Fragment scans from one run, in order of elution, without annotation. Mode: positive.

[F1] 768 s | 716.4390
89.059;0.32
133.087;0.66
146.092;0.27
177.111;0.76
199.124;0.31
221.135;0.28
245.161;0.26
269.058;0.44
377.836;0.23
438.753;0.26
524.834;0.35
541.632;0.26
622.436;0.35
686.437;0.22
686.932;0.36
686.969;0.35
687.439;1.00
687.945;0.44
699.316;0.24
711.551;0.30

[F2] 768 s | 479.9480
111.080;0.12
136.074;0.11
142.941;0.12
150.133;0.13
153.056;0.17
156.049;0.13
156.070;0.20
157.059;0.11
161.141;0.34
185.094;0.11
206.046;0.12
235.094;0.22
265.257;0.15
301.022;0.15
319.167;0.73
331.238;0.13
338.004;0.12
366.138;0.12
367.141;0.11
379.300;0.11
397.321;0.11
399.202;0.16
413.306;0.12
423.233;0.19
439.294;1.00
440.291;0.27
440.313;0.32
450.281;0.14

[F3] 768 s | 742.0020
71.088;0.05
166.096;0.03
210.119;0.03
233.173;0.03
235.169;0.05
268.966;0.03
336.757;0.12
377.214;0.03
379.312;0.03
396.241;0.03
405.193;0.05
420.248;0.03
439.233;0.03
472.334;0.03
492.765;0.03
526.879;0.03
569.386;0.06
606.543;0.05
663.269;0.04
664.438;0.05
694.928;0.04
708.369;0.03
708.463;0.86
708.964;1.00
709.452;0.15
709.485;0.26
713.777;0.09
728.431;0.04

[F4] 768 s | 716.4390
117.093;0.01
133.087;0.01
133.094;0.01
229.173;0.01
265.164;0.01
316.216;0.01
390.880;0.01
503.306;0.01
686.443;0.01
686.951;0.02
687.450;0.01
687.466;0.01
716.449;1.00

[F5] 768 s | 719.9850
71.093;0.11
89.064;0.11
90.067;0.05
93.067;0.05
133.087;0.13
144.076;0.05
157.113;0.05
232.130;0.06
287.161;0.05
299.924;0.05
314.744;0.05
315.104;0.05
336.262;0.06
407.922;0.10
421.242;0.09
431.015;0.05
463.277;0.10
572.328;0.05
592.268;0.06
685.521;0.07
686.453;1.00
686.942;0.44
686.969;0.23
687.441;0.23
687.462;0.10
699.799;0.05
702.430;0.05
719.993;0.23

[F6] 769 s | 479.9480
89.062;0.18
123.123;0.22
133.093;0.16
148.023;0.22
156.061;0.31
157.057;0.30
177.133;0.25
199.195;0.18
202.141;0.13
219.174;0.14
236.237;0.18
239.083;0.25
293.278;0.13
318.171;1.00
319.155;0.31
319.176;0.32
320.162;0.13
337.145;0.14
369.243;0.13
397.415;0.14
407.261;0.17
422.315;0.16
423.228;0.22
436.240;0.13
439.302;0.91
439.319;0.31
444.350;0.25
470.032;0.16

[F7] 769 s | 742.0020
144.073;0.06
159.143;0.04
186.108;0.04
194.124;0.06
195.013;0.04
198.988;0.05
203.157;0.05
263.153;0.04
369.047;0.05
380.157;0.05
389.125;0.07
425.321;0.05
432.370;0.06
572.122;0.05
632.654;0.04
657.357;0.06
707.408;0.04
708.082;0.04
708.446;0.49
708.469;1.00
708.951;0.36
708.977;0.69
709.016;0.05
709.142;0.05
709.466;0.44
709.497;0.25
714.430;0.05
718.992;0.04

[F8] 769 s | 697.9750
59.051;0.12
89.061;0.09
101.063;0.08
144.075;0.08
145.083;0.05
149.022;0.04
166.087;0.07
177.111;0.04
222.148;0.06
230.147;0.03
292.224;0.05
322.934;0.03
334.281;0.04
345.171;0.04
376.208;0.04
394.131;0.04
425.337;0.04
513.372;0.07
574.950;0.04
628.480;0.05
663.447;0.05
664.435;1.00
664.942;0.77
665.442;0.44
665.462;0.15
670.453;0.11
680.484;0.04
697.985;0.07

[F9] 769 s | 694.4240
89.060;0.38
133.091;0.58
221.149;0.32
664.425;0.68
664.926;0.26
664.955;0.30
665.436;1.00

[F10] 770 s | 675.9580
59.065;0.06
83.090;0.14
115.080;0.07
133.083;0.06
133.091;0.21
139.120;0.07
144.075;0.11
166.094;0.21
177.111;0.12
188.101;0.12
188.112;0.19
232.142;0.06
233.762;0.08
320.323;0.07
333.200;0.08
334.184;0.06
349.192;0.06
377.235;0.11
390.979;0.07
616.149;0.07
631.924;0.07
636.095;0.07
637.493;0.09
642.425;1.00
642.923;0.62
643.425;0.07
657.368;0.06
658.365;0.08

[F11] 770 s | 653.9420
111.086;0.11
117.090;0.15
144.080;0.16
166.091;0.46
221.086;0.07
232.125;0.08
274.124;0.10
341.350;0.07
344.025;0.07
358.275;0.09
402.998;0.07
455.109;0.08
457.332;0.08
472.345;0.07
472.363;0.11
479.127;0.07
489.281;0.07
529.371;0.09
539.461;0.10
540.439;0.07
569.325;0.07
606.751;0.11
612.409;0.10
620.413;1.00
620.912;0.18
626.076;0.07
635.476;0.08

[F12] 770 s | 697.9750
98.104;0.03
166.090;0.04
166.099;0.07
176.058;0.06
188.098;0.07
254.137;0.03
258.251;0.06
287.142;0.03
314.754;0.03
341.359;0.06
358.767;0.05
449.428;0.03
453.956;0.03
503.344;0.03
512.302;0.03
516.764;0.03
534.367;0.05
549.853;0.03
613.217;0.03
631.420;0.03
663.958;0.03
664.443;1.00
664.936;0.84
665.430;0.13
665.462;0.03
665.952;0.03
675.417;0.03
681.415;0.03

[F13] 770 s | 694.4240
117.093;0.33
133.086;0.40
133.098;0.17
175.145;0.22
177.118;0.22
279.093;0.17
552.936;0.14
664.420;0.40
664.442;0.53
664.468;0.26
664.941;0.84
665.444;1.00
665.941;0.51
666.956;0.31
672.404;0.18

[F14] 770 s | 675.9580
89.055;0.09
123.122;0.06
133.086;0.13
139.021;0.05
144.079;0.14
166.131;0.04
177.105;0.04
188.104;0.08
216.126;0.05
221.146;0.04
246.081;0.04
254.142;0.04
313.223;0.08
331.141;0.06
346.233;0.04
381.315;0.05
385.373;0.10
410.087;0.08
476.325;0.07
535.473;0.08
569.358;0.05
581.078;0.05
582.357;0.05
633.598;0.05
642.421;1.00
642.922;0.50
642.954;0.04
643.427;0.20

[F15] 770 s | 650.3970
87.044;0.15
89.063;0.45
133.086;1.00
161.133;0.14
169.205;0.19
177.109;0.23
177.125;0.13
221.143;0.12
243.150;0.14
341.344;0.12
345.287;0.12
620.401;0.12
620.417;0.12
620.937;0.35
621.406;0.22

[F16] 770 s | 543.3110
70.066;0.06
79.039;0.05
115.073;0.10
133.087;0.05
149.090;0.06
153.010;0.05
157.122;0.14
210.136;0.05
213.141;0.06
247.063;0.09
297.279;0.53
298.282;0.11
322.112;0.05
362.241;0.10
370.208;0.05
376.337;0.07
382.382;0.05
386.256;0.08
408.116;0.05
463.375;0.11
485.327;0.05
485.352;0.06
502.365;0.05
503.313;0.05
503.389;0.05
503.415;0.05
514.392;0.09
543.315;1.00

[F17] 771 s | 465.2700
81.072;0.06
115.078;0.06
125.099;0.07
133.093;0.07
137.130;0.12
175.960;0.06
238.959;0.06
239.160;0.07
241.178;0.06
257.195;0.06
291.121;0.10
296.236;0.07
298.257;0.09
313.146;0.07
323.226;0.12
374.130;0.07
393.323;0.09
408.862;0.10
413.198;0.07
424.213;0.21
424.226;0.11
424.282;0.06
425.185;0.07
425.221;0.11
425.248;0.49
425.286;1.00
425.405;0.12
447.005;0.07

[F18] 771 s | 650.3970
87.044;0.40
89.059;0.35
117.092;0.30
131.080;0.34
133.085;0.86
133.096;0.35
134.087;0.22
177.105;0.33
177.114;0.47
265.176;0.39
332.186;0.23
371.243;0.34
620.412;0.26
620.914;1.00
621.407;0.38
621.916;0.36
622.646;0.25
627.429;0.28

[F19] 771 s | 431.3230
109.101;0.13
121.098;0.13
149.132;0.11
167.073;0.13
175.058;0.15
189.050;0.11
195.059;0.11
197.112;0.12
203.182;0.12
207.145;0.16
213.173;0.13
244.099;0.21
255.175;0.12
272.236;0.18
311.181;0.30
319.219;0.14
338.983;0.14
342.034;0.16
353.045;0.23
387.260;0.19
388.221;0.12
389.278;0.23
390.345;0.11
391.263;0.12
391.285;0.39
391.302;1.00
414.296;0.17
414.314;0.15

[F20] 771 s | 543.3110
123.119;0.33
129.093;0.19
129.103;0.42
137.138;0.25
147.069;0.22
165.039;0.22
193.084;0.18
195.117;0.17
233.045;0.18
265.112;0.16
283.012;0.16
297.282;1.00
298.298;0.29
312.300;0.27
312.318;0.16
355.204;0.21
371.103;0.19
427.319;0.20
429.291;0.16
449.155;0.21
471.054;0.17
486.299;0.33
486.340;0.16
496.317;0.16
499.317;0.17
502.355;0.19

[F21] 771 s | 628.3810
57.072;0.14
89.062;1.00
111.125;0.28
115.075;0.12
131.072;0.15
133.087;0.92
135.106;0.16
146.091;0.19
153.173;0.23
155.100;0.19
177.108;0.42
177.114;0.69
238.842;0.21
308.978;0.16
309.203;0.18
355.086;0.22
429.183;0.13
461.296;0.12
499.356;0.12
517.215;0.13
519.845;0.13
565.500;0.13
598.382;0.18
598.904;0.31
599.396;0.81
599.422;0.53
599.910;0.53
622.013;0.16

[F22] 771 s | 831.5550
147.069;0.06
207.040;0.02
221.085;0.03
260.120;0.02
281.046;0.04
281.058;0.13
295.116;0.02
341.015;0.02
355.073;0.62
356.078;0.13
369.114;0.02
401.009;0.02
411.223;0.03
413.254;0.02
429.098;0.03
484.588;0.02
503.085;0.02
503.109;0.05
518.857;0.02
609.906;0.02
614.472;0.03
620.409;0.03
642.903;0.03
642.938;0.03
721.347;0.02
801.017;0.03
804.515;0.02
831.552;1.00

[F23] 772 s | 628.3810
89.060;0.64
89.065;0.29
117.092;0.22
125.135;0.16
133.083;1.00
133.095;0.16
177.109;0.56
177.126;0.25
199.131;0.30
221.137;0.32
322.234;0.21
408.271;0.27
519.263;0.16
562.864;0.17
567.217;0.16
598.396;0.47
598.897;0.68
599.391;0.46
599.894;0.27
612.316;0.17

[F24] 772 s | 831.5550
89.061;0.03
117.101;0.07
193.093;0.03
221.085;0.12
279.142;0.03
281.055;0.17
281.072;0.04
282.059;0.03
295.106;0.04
296.117;0.04
355.072;0.93
356.072;0.06
415.046;0.03
429.085;0.13
429.109;0.07
489.070;0.03
503.107;0.06
503.127;0.03
575.347;0.03
577.125;0.09
579.292;0.03
598.393;0.03
614.503;0.03
621.925;0.04
664.438;0.07
740.138;0.04
799.938;0.03
831.548;1.00

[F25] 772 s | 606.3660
74.071;0.24
83.088;0.22
89.063;0.65
117.089;0.25
117.098;0.18
131.073;0.23
133.083;0.31
133.089;1.00
161.122;0.19
163.051;0.21
175.097;0.32
177.118;0.66
199.123;0.64
207.070;0.19
221.138;0.20
306.925;0.16
425.293;0.16
439.249;0.15
483.263;0.18
576.365;0.22
576.385;0.47
576.879;0.39
576.892;0.91
576.919;0.29
577.385;0.39
577.895;0.41

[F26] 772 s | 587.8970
85.105;0.40
133.085;0.97
139.923;0.54
166.086;0.63
166.094;0.71
177.117;0.72
188.106;0.45
206.109;0.38
221.130;0.51
221.140;0.43
259.135;0.52
276.191;0.54
278.211;0.74
289.179;0.69
297.314;0.42
377.213;1.00
378.230;0.49
427.303;0.40
469.370;0.75
483.362;0.43
501.325;0.45
513.477;0.57
554.372;0.51
554.879;0.88

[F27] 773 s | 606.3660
73.073;0.15
80.055;0.07
87.045;0.28
89.063;0.16
95.055;0.11
113.062;0.29
131.070;0.11
133.089;1.00
157.115;0.13
161.117;0.07
175.095;0.08
177.116;0.14
213.160;0.18
233.174;0.07
267.178;0.07
286.965;0.07
310.037;0.08
347.098;0.07
405.278;0.10
415.302;0.08
456.231;0.07
498.052;0.11
507.452;0.07
566.907;0.07
576.390;0.23
576.889;0.90
577.381;0.43
577.412;0.22

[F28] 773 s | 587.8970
57.069;0.28
89.062;1.00
97.103;0.29
131.071;0.27
131.104;0.30
137.096;0.30
171.119;0.72
177.112;0.29
211.092;0.42
217.121;0.35
221.137;0.49
253.143;0.29
266.186;0.33
384.327;0.31
421.229;0.30
502.321;0.31
512.405;0.69
524.682;0.42
543.427;0.39
546.576;0.37
554.372;0.64
555.379;0.28

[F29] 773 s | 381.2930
69.067;0.24
81.071;0.53
95.090;1.00
107.084;0.36
115.065;0.33
122.101;0.34
123.113;0.24
135.117;0.28
147.087;0.38
162.060;0.31
175.150;0.24
177.056;0.24
189.136;0.34
191.066;0.26
207.110;0.32
219.136;0.27
221.104;0.31
224.959;0.49
225.073;0.25
227.144;0.24
233.229;0.39
237.117;0.28
243.033;0.29
246.113;0.25
261.262;0.38
283.156;0.93
340.369;0.29
341.016;0.26

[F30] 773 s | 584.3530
69.067;0.17
71.086;0.21
80.056;0.31
87.049;0.19
89.059;0.68
89.064;0.68
99.118;0.19
131.081;0.28
133.088;1.00
133.096;0.31
134.087;0.19
146.097;0.36
177.109;0.46
239.121;0.18
265.172;0.30
371.243;0.20
384.934;0.26
404.953;0.19
439.211;0.19
441.116;0.21
441.191;0.41
472.087;0.19
554.348;0.26
554.382;0.57
554.882;0.64
555.026;0.24
555.364;0.34
567.374;0.21

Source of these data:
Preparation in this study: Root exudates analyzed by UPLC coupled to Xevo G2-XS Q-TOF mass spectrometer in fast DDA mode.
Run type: pooled QC
Dataset: CoverCrop RootExudates LCMS/MS DDA
